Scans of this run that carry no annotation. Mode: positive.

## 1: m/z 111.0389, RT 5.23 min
88.0241 100
97.0285 78
99.9320 32
100.0104 72

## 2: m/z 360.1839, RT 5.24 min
99.0417 42
105.0329 95
163.0760 100
164.0787 83
167.0987 57
211.1254 58
213.1435 44
217.1939 40
232.1411 79
264.0346 40
270.8453 46
277.2196 43
317.2379 47
318.1947 42
322.3750 37
327.2224 42
327.2907 49
331.2117 42
342.8682 42
343.2143 41
358.3334 50
360.1797 40

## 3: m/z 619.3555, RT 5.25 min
117.0900 45
203.1036 48
207.1351 53
227.1284 71
245.1349 79
246.9730 47
293.2054 47
300.1701 56
313.2072 49
352.2742 48
377.1991 55
381.0466 49
397.2315 47
400.4855 63
413.2251 84
415.2260 100
533.7579 47
536.3145 53
575.5499 48
583.3096 57
601.3041 48
619.3584 71

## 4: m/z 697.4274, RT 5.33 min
131.0867 49
139.0709 38
158.0355 48
179.1048 51
195.0178 42
209.1571 58
324.2158 39
343.2326 46
346.1224 46
387.1790 43
387.9070 38
407.9354 48
437.2112 50
441.2942 41
454.2333 38
459.2040 39
467.0630 38
581.1865 51
605.9783 44
643.4432 54
661.4130 41
697.4281 100

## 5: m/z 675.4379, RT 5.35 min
109.0624 37
149.0915 32
227.1642 30
246.1270 32
265.1209 38
283.0798 40
289.9770 33
304.8793 38
305.1293 44
308.9925 31
349.2137 32
368.1765 31
371.3187 33
413.2848 32
421.1908 49
426.2035 29
437.1888 100
545.2549 38
554.3538 40
599.1998 32
617.3253 39
641.3484 32

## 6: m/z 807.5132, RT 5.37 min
164.8858 6
168.1076 7
177.1096 6
224.8690 7
245.1363 7
268.2597 11
290.2407 20
335.3040 10
348.1151 6
354.2507 6
371.3188 6
393.3089 100
394.3151 17
395.3097 7
423.2415 6
423.2906 6
432.2373 7
437.1900 38
438.1983 6
756.7614 6
803.6774 6
804.5005 6

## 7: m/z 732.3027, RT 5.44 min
137.0736 26
140.0667 26
177.0551 100
203.0979 28
239.1629 28
245.1425 34
259.0865 28
265.0627 28
327.1606 30
335.0687 37
369.2302 29
393.3171 27
426.2406 26
455.2720 28
466.3200 28
467.1575 28
473.0712 35
524.2248 29
527.3381 32
576.9052 32
636.3026 34
715.3071 32

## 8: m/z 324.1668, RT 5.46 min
105.0741 51
107.0466 49
133.0698 60
143.0873 50
147.0836 52
151.0778 100
159.0794 56
165.0901 55
175.9792 71
177.0830 50
185.0949 59
191.0901 57
191.1149 57
201.0858 50
230.1241 50
235.1098 48
239.0953 50
248.1240 63
252.2053 65
259.1634 56
295.1763 49
301.0284 60

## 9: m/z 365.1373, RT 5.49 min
151.0765 24
153.0868 37
175.0312 27
177.0939 33
194.1279 33
204.1392 32
211.0938 32
218.9054 30
219.2144 48
240.0986 42
261.1066 29
262.9054 32
263.1053 41
305.1887 43
329.8422 33
339.6990 33
345.2057 32
347.2036 23
348.2749 53
359.1394 32
363.2083 42
365.1379 100

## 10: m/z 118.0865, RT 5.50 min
115.2176 2
118.0857 100

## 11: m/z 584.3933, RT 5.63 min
115.1086 36
133.0858 33
163.0732 30
177.1096 29
209.1513 40
217.1527 29
223.1343 31
237.1073 38
239.1320 32
279.1657 42
280.9756 29
284.1882 100
285.1895 36
285.2402 38
289.1448 29
293.1168 30
311.1277 29
339.2334 34
393.2578 33
468.2363 30
533.4131 31
537.3321 31

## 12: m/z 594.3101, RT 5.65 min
95.0855 20
102.0716 17
115.1043 15
121.0990 19
126.0534 14
131.0843 15
165.1615 13
233.0960 14
245.1081 13
267.1088 15
287.1841 18
294.1387 13
307.8194 15
311.1244 100
329.1321 20
337.0987 21
353.1625 17
353.2260 14
375.1168 16
388.2161 17
408.2122 14
553.9792 15

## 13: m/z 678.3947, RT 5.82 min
139.0732 70
169.1531 75
206.0608 99
209.1227 93
277.1798 100
279.8140 87
293.0727 71
310.2239 70
321.1697 71
327.1577 81
365.1314 80
416.1391 88
453.3695 70
458.1950 81
471.3321 85
491.3043 80
497.2088 83
552.2545 94
623.3910 71
650.2892 81
662.4105 71
666.9411 100

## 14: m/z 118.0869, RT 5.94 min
100.0214 16
118.0858 100

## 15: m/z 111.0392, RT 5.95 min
79.0200 100
91.9101 43
95.0332 57
96.0125 88
111.0395 100

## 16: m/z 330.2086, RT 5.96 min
98.9270 7
105.0333 21
149.0621 100
150.0592 21
153.1629 21
159.0067 15
159.1020 16
181.1030 25
185.0435 18
185.1652 25
197.1586 23
211.2092 14
218.1853 4
219.2054 27
241.1530 16
268.2668 15
277.2560 18
294.2855 8
313.1783 37
314.1403 25
314.2918 31

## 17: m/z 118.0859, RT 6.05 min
104.0353 17
116.0340 10
118.0836 100

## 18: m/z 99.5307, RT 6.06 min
88.0240 100
90.5260 41
96.0106 57
99.5306 57

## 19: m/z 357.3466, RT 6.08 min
83.0873 20
95.0158 25
105.0313 18
149.1303 20
163.0749 35
167.1013 15
197.1194 21
214.1372 10
219.1377 15
220.9276 15
229.2334 16
239.2397 29
279.2356 17
296.2938 100
297.2978 32
298.3062 20
320.3365 15
323.1249 21
336.1503 30
337.1862 25
343.1589 15
357.3473 73

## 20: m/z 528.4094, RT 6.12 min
85.0999 34
99.0476 52
101.0580 29
133.0835 37
135.1001 33
143.1039 31
167.1090 37
187.0800 37
191.1066 40
227.1673 29
229.2184 31
242.1697 33
356.3079 34
402.2578 29
447.2189 30
475.3699 30
492.3358 31
509.0967 35
511.3689 30
520.8483 33
521.2568 30
528.4112 100

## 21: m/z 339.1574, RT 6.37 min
142.9327 33
157.1172 32
163.0784 28
165.0237 25
187.1099 13
227.1643 26
262.2737 36
277.1831 20
278.0609 4
287.1641 31
289.7233 4
296.2979 39
299.0483 26
303.3091 32
320.2049 32
321.2267 38
337.1009 51
339.1591 100

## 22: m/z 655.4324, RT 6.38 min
85.0284 52
139.0732 48
163.0722 71
201.1253 49
203.1830 51
239.1321 44
259.2466 47
312.2545 44
312.2826 49
323.2250 63
337.2483 63
339.1677 100
340.1617 43
351.8490 46
361.1461 50
365.1364 63
372.1659 53
489.3190 45
491.8375 44
493.9295 48
499.2366 45
576.3991 48

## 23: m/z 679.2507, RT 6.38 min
141.0943 21
187.9456 19
316.7035 22
317.1848 26
320.1800 22
337.2045 21
339.1560 31
349.1790 100
349.4033 21
350.1767 25
351.1781 21
365.1346 92
365.1846 32
366.1505 20
367.2096 40
370.1618 22
371.1603 28
419.1715 22
482.1948 36
490.3133 24
518.1389 20
661.4284 23

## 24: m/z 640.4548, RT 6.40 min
93.0705 39
123.1134 39
142.9350 53
163.9782 42
167.1063 43
233.2235 43
312.2185 100
339.1803 40
339.2261 54
342.1652 50
349.1802 40
355.7638 43
365.1236 42
371.1654 43
382.1920 49
418.2015 54
433.3248 57
443.3594 46
447.3028 40
455.2802 50
495.2158 50
625.4671 39

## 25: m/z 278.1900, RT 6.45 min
118.0860 26
149.0228 100
153.0916 22
167.0343 40
168.0406 20
176.1216 5
192.0560 23
193.1098 10
205.0901 35
218.1178 25
233.1236 15
234.9666 23
237.0035 25
278.1866 23

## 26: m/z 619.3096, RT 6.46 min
121.1012 17
171.1030 12
195.0594 12
201.1506 11
243.1328 12
267.1317 13
302.1434 13
321.2337 13
337.1022 24
355.2205 12
365.1997 12
438.1802 12
455.3441 12
499.3598 25
537.2955 13
557.3019 13
577.3015 13
583.4000 16
585.3682 13
590.3038 12
600.0811 13
619.3074 100

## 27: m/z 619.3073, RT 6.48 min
101.0641 25
203.1744 19
211.1484 14
245.9430 18
253.1879 16
270.9270 14
297.0611 19
305.1779 14
318.6805 15
335.2724 18
362.8973 17
422.3136 16
451.1245 14
478.7609 21
480.8031 14
481.8062 14
499.3602 18
537.3414 16
560.9542 14
587.2743 14
605.3176 14
619.3082 100

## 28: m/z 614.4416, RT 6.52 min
82.9442 39
109.0997 38
149.1327 36
151.0885 36
156.0747 45
190.1293 40
191.1812 35
197.1259 45
227.1999 100
228.2003 71
263.2370 40
320.2189 36
328.2369 41
333.1897 36
337.2699 37
357.2313 37
400.9667 40
407.3033 40
443.2672 35
579.3711 42
595.3975 44
614.4473 66

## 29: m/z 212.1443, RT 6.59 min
98.9863 88
115.0745 97
143.9970 34
153.9315 81
170.1007 81
176.1031 71
192.9274 61
193.1014 100
194.9789 56

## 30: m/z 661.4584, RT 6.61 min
146.9800 50
151.0715 45
161.0966 60
177.1123 50
178.1164 50
179.0728 67
286.1443 61
294.2003 61
323.2656 47
356.2178 46
373.2213 50
376.3424 48
379.0275 48
385.1734 49
437.2694 54
439.3670 54
449.3656 58
470.3253 48
498.8236 46
517.2161 44
545.3434 46
661.4593 100

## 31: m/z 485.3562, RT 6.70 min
89.0613 32
124.0748 42
133.0853 100
155.1003 46
177.1137 30
210.1127 25
221.1376 47
265.1631 28
298.1704 28
353.2225 27
370.6946 32
371.2383 27
384.0404 25
384.2337 27
393.2461 35
395.2276 27
437.2361 25
468.3259 26
476.8430 34
477.3449 55
479.3441 42
485.3629 38

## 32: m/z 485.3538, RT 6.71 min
89.0582 87
117.0899 30
124.0866 35
133.0857 75
134.0934 31
177.1124 41
221.1401 49
221.1787 29
274.1826 29
295.6989 31
301.2765 31
314.7411 32
333.1862 34
384.2436 66
392.7477 57
393.2596 32
465.4658 35
476.8401 100
477.3437 73
478.0433 30
479.3157 64
485.3584 41

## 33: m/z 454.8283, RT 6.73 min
85.1035 41
89.0607 100
99.1218 40
102.0636 86
103.0723 36
133.0858 76
155.0926 47
168.1126 38
176.9931 38
177.1167 95
196.2133 37
199.1279 44
200.1283 38
208.1371 40
221.1441 36
239.1535 37
243.1558 41
292.7391 37
359.1954 38
362.2225 62
385.1780 86
454.8349 38

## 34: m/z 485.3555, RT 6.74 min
89.0586 48
110.0590 51
117.0899 51
133.0831 67
157.0821 52
174.1010 52
177.1126 100
210.1182 55
257.2432 79
266.1712 59
269.7174 48
287.1806 48
313.7489 79
318.2013 56
384.2230 49
384.7277 52
385.2564 70
393.2417 94
476.8353 68
477.3382 98
477.8257 64
479.8150 52

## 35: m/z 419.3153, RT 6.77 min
90.0612 42
133.0803 49
134.0921 43
144.0736 95
145.0522 81
159.9002 56
164.0978 45
166.0876 47
177.1117 83
221.1364 50
232.1206 63
243.1525 86
265.1615 55
268.1885 43
309.1916 47
318.1964 94
318.7008 65
410.8165 100
411.2923 70
413.7779 44
415.2633 54
419.3161 51

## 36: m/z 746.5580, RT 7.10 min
85.0998 44
89.0603 36
107.0825 27
110.0382 31
135.0907 34
139.1481 35
159.1103 29
173.1554 61
226.9604 53
275.2006 28
307.1883 34
348.1147 27
398.7405 35
429.3239 41
432.3195 27
449.2598 35
521.3152 28
541.3530 31
653.0898 33
730.5540 34
742.8850 29
746.5505 100

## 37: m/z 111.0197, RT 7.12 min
88.0202 100
97.0084 72
99.0099 52
101.0139 67
108.8693 18
111.0184 69

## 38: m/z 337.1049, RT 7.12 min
95.0467 20
159.1243 23
169.0314 11
179.0966 22
200.9531 21
210.0836 9
250.0218 29
258.2741 3
262.1511 3
274.8510 19
318.2191 32
319.2909 18
335.2050 35
337.1058 100

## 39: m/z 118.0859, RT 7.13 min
87.6737 3
118.0868 100

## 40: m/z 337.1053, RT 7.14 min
114.0999 39
116.9868 33
151.0959 35
154.9221 23
171.1394 29
174.9495 28
182.9053 32
238.1494 29
277.1996 23
297.1742 20
317.2060 31
319.2771 20
320.2831 34
321.2516 29
337.1044 100

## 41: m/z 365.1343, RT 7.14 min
82.9442 16
96.0865 39
99.1169 48
101.9131 5
129.0620 45
158.9641 31
179.1819 9
203.2566 5
214.8651 28
226.9516 43
254.2203 48
296.0581 5
322.3071 30
344.2056 52
347.3106 43
347.9741 44
358.0963 5
365.1341 100

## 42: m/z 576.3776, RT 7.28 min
133.0880 35
177.1175 30
189.0919 43
227.1432 30
245.0925 37
245.2139 31
285.2872 55
324.9139 33
333.2369 35
336.1318 59
370.8437 42
377.2567 32
381.2093 45
387.2042 36
407.3090 29
411.1898 34
445.3372 29
460.7556 40
479.3977 34
496.4258 100
497.4389 45
526.8402 31

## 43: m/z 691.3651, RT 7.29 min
89.0603 16
101.0599 13
175.1019 15
205.9208 13
323.1855 11
330.8461 11
340.2520 11
360.8739 11
365.1331 12
420.8806 13
426.2156 12
436.7745 11
438.3422 12
460.3802 15
490.5617 11
515.3502 11
524.3792 13
571.4149 22
591.4404 18
592.8515 12
683.3923 16
691.3642 100

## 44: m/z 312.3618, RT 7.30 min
135.8359 1
181.0094 12
237.2361 7
258.0764 4
263.1180 6
267.2227 9
283.8723 6
293.2565 9
312.3633 100

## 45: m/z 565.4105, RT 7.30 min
91.0867 76
133.0882 55
140.0690 60
177.1111 61
199.1230 55
219.1436 63
226.0362 53
227.1674 53
230.1554 63
265.1696 68
282.1232 51
311.2539 100
327.7548 50
331.2190 57
417.1982 57
421.2482 57
450.2806 68
547.3740 57
556.8901 100
557.3932 95
558.3961 56
563.3300 59

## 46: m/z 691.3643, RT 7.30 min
133.0927 17
146.0896 15
193.0490 12
217.0386 17
240.0830 13
244.1506 14
275.9665 17
327.2152 17
327.9060 13
337.1060 13
346.2408 14
347.2552 13
361.9854 12
385.1945 16
408.3250 15
489.7325 14
527.4117 13
571.4374 13
575.6310 17
591.4404 13
623.7683 15
691.3661 100

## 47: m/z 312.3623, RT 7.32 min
140.0902 6
149.0600 7
153.0990 1
185.8882 4
200.9139 5
203.9091 4
209.1140 6
244.8532 8
254.1411 4
255.1213 4
261.2253 4
277.0210 5
287.2383 6
293.0728 7
293.2055 5
297.0441 5
297.2771 4
307.7813 8
310.3465 4
310.7178 1
310.8475 5
312.3618 100

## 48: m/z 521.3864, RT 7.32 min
97.1006 38
102.0665 42
109.1019 42
117.0900 64
133.0863 100
161.1118 43
178.1165 42
208.1380 39
243.1577 46
285.2808 38
325.1436 42
406.7471 45
412.4893 44
414.7569 46
417.2484 46
454.7590 49
508.0209 39
512.8738 62
513.3710 45
513.8684 70
515.3525 77
521.3815 68

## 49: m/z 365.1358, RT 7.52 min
80.9453 40
89.0566 41
99.1169 47
149.0794 35
151.0945 50
151.1204 49
177.0700 37
203.0753 46
204.0737 43
232.0708 40
233.0840 57
250.0850 30
250.1227 42
251.0871 37
252.0916 33
253.0900 28
307.1224 35
319.2914 29
337.2045 34
347.3181 34
348.3266 31
365.1353 100

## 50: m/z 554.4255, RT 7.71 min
89.0585 23
127.1496 28
177.1117 22
177.1468 20
178.1139 19
197.0861 19
289.1620 22
337.0659 20
343.1849 20
387.7349 31
388.7847 20
407.1932 24
424.8055 20
435.2599 22
469.2741 21
471.3553 21
472.3799 26
509.3951 22
510.7849 20
537.4287 33
546.1982 20
554.4244 100

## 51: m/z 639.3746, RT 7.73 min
145.0940 14
187.1288 16
193.1207 11
196.1409 18
212.1288 12
213.2159 12
238.0112 14
287.1808 20
291.2037 12
322.2498 12
340.2886 11
357.2764 12
479.3742 16
483.1307 16
520.2720 13
539.4585 20
558.1185 13
559.4135 100
581.2341 13
623.5444 15
637.3090 16
637.3336 14

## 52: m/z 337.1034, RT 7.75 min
335.2430 42
337.1038 100

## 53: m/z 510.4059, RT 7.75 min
93.0687 32
96.0864 30
111.0792 31
137.1294 40
143.1394 43
158.9639 29
171.1028 29
177.1139 40
196.1241 38
200.1339 30
217.1526 29
246.0894 33
256.1763 36
283.1723 38
289.1853 36
316.2293 30
361.3460 32
465.3720 52
493.4156 48
504.0359 30
508.0786 34
510.3998 100

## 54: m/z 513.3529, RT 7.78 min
95.0158 75
102.0637 75
106.0340 66
133.0583 71
136.0468 62
181.1966 66
206.1064 60
225.1135 88
232.0714 60
251.0542 59
264.9397 79
309.2862 67
373.2635 72
380.8331 71
445.3291 69
455.2295 59
471.4899 65
493.4038 60
510.4178 75
511.3433 61
511.3935 100
513.3550 84

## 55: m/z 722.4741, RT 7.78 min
117.0857 39
133.0904 38
151.1497 32
188.1037 38
206.1606 34
242.8446 31
257.1479 41
268.1984 46
285.0994 37
301.2939 40
371.2191 34
383.2149 54
427.3494 45
498.6859 32
564.3211 37
642.5113 100
642.5509 34
644.5328 43
712.4494 31
718.4847 46
719.4907 56
720.5430 31

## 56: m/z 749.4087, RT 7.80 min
101.0960 30
115.1087 41
117.0943 32
168.1875 28
199.1482 38
214.1664 38
233.7735 33
248.1616 31
269.7210 28
270.2469 32
281.8795 35
287.1877 36
347.2848 33
364.7859 35
425.3136 29
554.2933 35
585.4406 36
648.4682 46
669.5569 29
740.4605 34
743.0756 28
749.4016 100

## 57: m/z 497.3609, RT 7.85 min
97.0672 72
133.9725 83
146.1135 77
169.0832 81
184.8893 74
213.8754 84
217.1176 96
233.1720 88
264.1637 68
283.2495 75
299.2545 68
382.2853 77
414.1016 71
423.3355 77
450.3183 71
458.3522 71
461.3705 97
479.3918 80
481.3736 71
481.4223 74
495.3305 75
495.3618 100

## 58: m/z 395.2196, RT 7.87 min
97.1024 39
118.9689 35
160.9704 36
169.1064 33
172.9907 37
185.0092 93
205.0887 38
213.0447 41
273.0974 34
287.1168 32
331.1763 64
344.0579 32
347.1845 40
349.1877 35
352.1919 32
366.9911 36
367.1979 54
368.1917 38
370.1811 37
372.2069 100
392.2019 34
393.2104 33

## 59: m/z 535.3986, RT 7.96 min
89.0587 51
133.0846 51
141.1604 23
161.1294 25
177.1086 100
186.1376 27
190.9060 25
210.1098 23
221.1433 31
228.1932 22
272.9070 23
295.6956 26
311.2225 29
314.8347 28
393.2343 28
414.7581 38
483.8593 28
485.3399 33
526.8821 55
529.3694 24
533.3790 32
535.4013 37

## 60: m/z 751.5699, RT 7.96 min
101.0979 52
115.1121 41
117.0921 26
118.0937 28
173.1561 75
174.1589 42
191.1670 29
231.1947 30
232.1774 28
233.1737 24
241.2011 26
243.1824 26
298.7362 79
327.7662 28
450.1581 25
482.3770 27
532.8212 28
550.9144 26
692.0572 26
695.0623 26
749.1733 26
751.5712 100

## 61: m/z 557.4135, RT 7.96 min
101.0603 27
123.0826 27
133.0843 33
164.1005 29
177.1132 34
227.1763 34
243.1483 31
298.1689 53
309.3106 41
313.3198 32
338.2493 33
342.1947 27
346.2962 27
421.3052 27
427.3206 26
509.8326 30
548.8987 100
549.4009 30
551.3747 28
554.4542 50
555.4665 30
557.4118 31

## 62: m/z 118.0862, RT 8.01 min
106.5154 10
111.6540 25
118.0838 100

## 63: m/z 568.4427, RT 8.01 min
89.0584 72
107.0866 93
113.1292 61
114.0934 86
115.0722 61
118.0966 76
133.0865 80
141.0894 74
149.1302 69
161.1217 71
167.1396 61
181.8634 62
184.8892 60
209.1597 58
297.2904 66
341.7716 74
356.0373 82
428.2617 82
475.2306 59
548.4249 66
553.3848 86
568.4394 100

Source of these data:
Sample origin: Homo sapiens
Instrument: maXis
Sample: time: week 9; method: C18 positive ESI, maXis Q-TOF; clinical group: healthy; treatment: personal products resumed; material: skin swab, Arm
Title: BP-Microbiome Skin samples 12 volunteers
